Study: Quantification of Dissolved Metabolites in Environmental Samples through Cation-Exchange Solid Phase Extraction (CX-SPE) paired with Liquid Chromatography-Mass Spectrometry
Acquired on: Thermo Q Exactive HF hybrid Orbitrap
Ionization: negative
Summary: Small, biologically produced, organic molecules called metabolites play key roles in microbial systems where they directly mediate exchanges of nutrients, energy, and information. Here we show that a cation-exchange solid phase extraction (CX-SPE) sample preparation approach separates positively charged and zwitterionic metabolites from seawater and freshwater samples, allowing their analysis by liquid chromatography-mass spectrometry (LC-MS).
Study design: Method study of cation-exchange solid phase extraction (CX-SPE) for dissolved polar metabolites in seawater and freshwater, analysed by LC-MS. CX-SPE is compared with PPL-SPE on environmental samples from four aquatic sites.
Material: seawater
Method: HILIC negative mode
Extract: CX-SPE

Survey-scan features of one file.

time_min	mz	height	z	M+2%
3.76	137.071	5.3e4	-	-
3.76	223.074	5.1e4	-	-
3.76	166.014	3.9e4	-	-
3.76	175.098	3.7e4	-	-
3.77	79.956	2.0e5	-	-
3.77	212.018	8.1e4	-	-
3.77	439.086	8.1e4	-	-
3.77	149.083	5.7e4	-	-
3.77	108.995	5.1e4	-	-
3.77	94.962	4.6e4	-	-
3.77	157.011	3.9e4	-	-
3.77	225.077	3.6e4	-	-
3.79	141.001	1.4e5	-	-
3.79	169.976	1.0e5	-	-
3.79	250.145	3.5e4	-	-
3.80	201.078	1.2e5	-	-
3.80	473.283	9.2e4	-	-
3.80	239.106	8.8e4	-	-
3.80	110.975	8.8e4	-	-
3.80	224.093	7.2e4	-	-
3.80	150.030	7.2e4	-	-
3.80	258.922	6.6e4	-	-
3.80	140.046	5.7e4	-	-
3.80	99.055	4.8e4	-	-
3.80	124.001	4.3e4	-	-
3.80	61.007	4.2e4	-	-
3.80	132.020	3.8e4	-	-
3.80	139.965	3.6e4	-	-
3.80	139.975	3.6e4	-	-
3.82	198.078	2.2e5	-	-
3.82	225.089	1.8e5	-	-
3.82	167.053	1.2e5	-	-
3.82	133.040	1.2e5	-	-
3.82	210.079	1.2e5	-	-
3.82	176.082	9.0e4	-	-
3.82	237.090	9.0e4	-	-
3.82	115.029	8.3e4	-	-
3.82	227.156	7.6e4	-	-
3.82	142.040	7.4e4	-	-
3.82	157.086	6.3e4	-	-
3.82	151.051	4.7e4	-	-
3.82	61.005	4.4e4	-	-
3.82	168.999	4.1e4	-	-
3.82	103.029	3.8e4	-	-
3.82	164.065	3.8e4	-	-
3.82	143.082	3.7e4	-	-
3.82	160.087	3.6e4	-	-
3.83	194.076	1.4e5	-	-
3.83	203.094	8.6e4	-	-
3.83	108.044	8.4e4	-	-
3.83	61.027	7.4e4	-	-
3.83	194.940	6.5e4	-	-
3.83	260.130	5.3e4	-	-
3.83	97.028	5.2e4	-	-
3.83	198.954	5.1e4	-	-
3.83	95.984	4.4e4	-	-
3.83	96.044	4.1e4	-	-
3.83	116.959	4.1e4	-	-
3.83	124.059	3.9e4	-	-
3.85	272.019	1.4e5	-	-
3.85	182.047	5.0e4	-	-
3.85	152.035	4.9e4	-	-
3.85	110.939	4.1e4	-	-
3.85	129.018	3.7e4	-	-
3.85	134.972	3.6e4	-	-
3.86	113.023	9.6e4	-	-
3.86	100.003	6.9e4	-	-
3.86	198.004	4.6e4	-	-
3.88	87.008	3.0e5	-	-
3.88	256.920	2.0e5	-	-
3.88	167.931	1.1e5	-	-
3.88	165.041	5.2e4	-	-
3.88	78.973	4.8e4	-	-
3.88	379.139	4.6e4	-	-
3.90	190.894	1.2e5	-	-
3.90	334.897	6.4e4	-	-
3.90	258.916	3.7e4	-	-
3.91	188.897	1.5e5	-	-
3.91	378.146	7.8e4	-	-
3.91	227.152	6.4e4	-	-
3.91	76.003	5.6e4	-	-
3.91	254.104	3.9e4	-	-
3.93	61.010	4.4e4	-	-
3.93	183.004	3.6e4	-	-
3.96	101.060	1.7e5	-	-
3.97	167.053	1.2e5	-	-
3.99	135.035	3.6e4	-	-
4.01	173.957	1.1e5	-	-
4.01	167.836	6.3e4	-	-
4.01	139.965	4.2e4	-	-
4.02	61.036	6.0e4	-	-
4.02	228.205	4.3e4	-	-
4.04	171.831	4.6e4	-	-
4.04	155.001	4.5e4	-	-
4.05	167.053	1.3e5	-	-
4.07	155.018	4.0e4	-	-
4.08	132.867	8.4e4	-	-
4.08	227.153	6.5e4	-	-
4.08	185.154	4.2e4	-	-
4.10	243.009	3.6e4	-	-
4.12	114.029	6.3e4	-	-
4.12	242.013	5.6e4	-	-
4.12	281.249	5.6e4	-	-
4.12	94.962	4.4e4	-	-
4.12	420.171	4.2e4	-	-
4.12	201.005	3.7e4	-	-
4.13	210.932	9.7e4	-	-
4.15	79.029	9.3e4	-	-
4.15	161.035	7.4e4	-	-
4.15	201.089	5.9e4	-	-
4.15	181.991	4.9e4	-	-
4.15	91.039	3.8e4	-	-
4.16	177.078	2.5e5	-	-
4.16	221.155	6.4e4	-	-
4.16	140.985	5.0e4	-	-
4.16	168.030	4.6e4	-	-
4.16	117.030	4.3e4	-	-
4.16	125.071	4.1e4	-	-
4.16	139.975	3.9e4	-	-
4.16	139.937	3.5e4	-	-
4.18	161.083	1.8e5	-	-
4.18	161.046	1.3e5	-	-
4.18	94.040	8.9e4	-	-
4.18	189.089	4.6e4	-	-
4.19	123.067	2.8e5	-	-
4.19	93.008	2.8e5	-	-
4.19	173.083	2.7e5	-	-
4.19	135.067	2.7e5	-	-
4.19	108.056	2.6e5	-	-
4.19	149.046	2.3e5	-	-
4.19	144.056	2.3e5	-	-
4.19	116.024	2.2e5	-	-
4.19	108.019	2.1e5	-	-
4.19	198.078	2.1e5	-	-
4.19	89.013	2.0e5	-	-
4.19	121.040	1.9e5	-	-
4.19	184.062	1.7e5	-	-
4.19	190.073	1.7e5	-	-
4.19	200.094	1.7e5	-	-
4.19	160.051	1.5e5	-	-
4.19	174.078	1.4e5	-	-
4.19	191.094	1.3e5	-	-
4.19	109.051	1.2e5	-	-
4.19	210.078	1.2e5	-	-
4.19	76.987	1.1e5	-	-
4.19	133.059	1.0e5	-	-
4.19	113.035	9.5e4	-	-
4.19	188.057	8.8e4	-	-
4.19	158.046	8.7e4	-	-
4.19	164.046	8.6e4	-	-
4.19	135.030	8.1e4	-	-
4.19	137.046	7.9e4	-	-
4.19	187.073	7.8e4	-	-
4.19	174.067	7.3e4	-	-
4.19	117.020	7.3e4	-	-
4.19	230.105	6.7e4	-	-
4.19	146.046	6.2e4	-	-
4.19	138.030	6.1e4	-	-
4.19	241.085	5.8e4	-	-
4.19	229.084	5.5e4	-	-
4.19	255.100	5.5e4	-	-
4.19	218.105	5.4e4	-	-
4.19	140.046	5.3e4	-	-
4.19	158.035	5.3e4	-	-
4.19	205.073	5.2e4	-	-
4.19	176.094	5.0e4	-	-
4.19	176.057	4.7e4	-	-
4.19	251.106	4.6e4	-	-
4.19	132.020	4.6e4	-	-
4.19	126.030	4.2e4	-	-
4.19	182.046	4.1e4	-	-
4.19	152.082	4.0e4	-	-
4.19	97.003	4.0e4	-	-
4.19	179.093	3.9e4	-	-
4.19	125.899	3.9e4	-	-
4.19	136.862	3.8e4	-	-
4.19	240.089	3.8e4	-	-
4.19	160.070	3.8e4	-	-
4.19	158.054	3.6e4	-	-
4.19	99.044	3.6e4	-	-
4.19	215.068	3.5e4	-	-
4.21	171.831	4.3e4	-	-
4.21	94.997	4.3e4	-	-
4.22	94.004	5.1e4	-	-
4.22	94.963	4.7e4	-	-
4.22	151.051	4.3e4	-	-
4.22	393.010	3.8e4	-	-
4.24	61.116	1.7e5	-	-
4.24	232.925	1.3e5	-	-
4.24	134.972	4.5e4	-	-
4.26	286.913	1.0e5	-	-
4.26	155.009	5.6e4	-	-
4.26	127.076	4.2e4	-	-
4.27	326.188	5.0e4	-	-
4.27	101.035	4.3e4	-	-
4.29	108.995	5.4e4	-	-
4.30	139.998	6.8e4	-	-
4.30	110.043	6.2e4	-	-
4.30	233.155	5.0e4	-	-
4.30	151.039	3.5e4	-	-
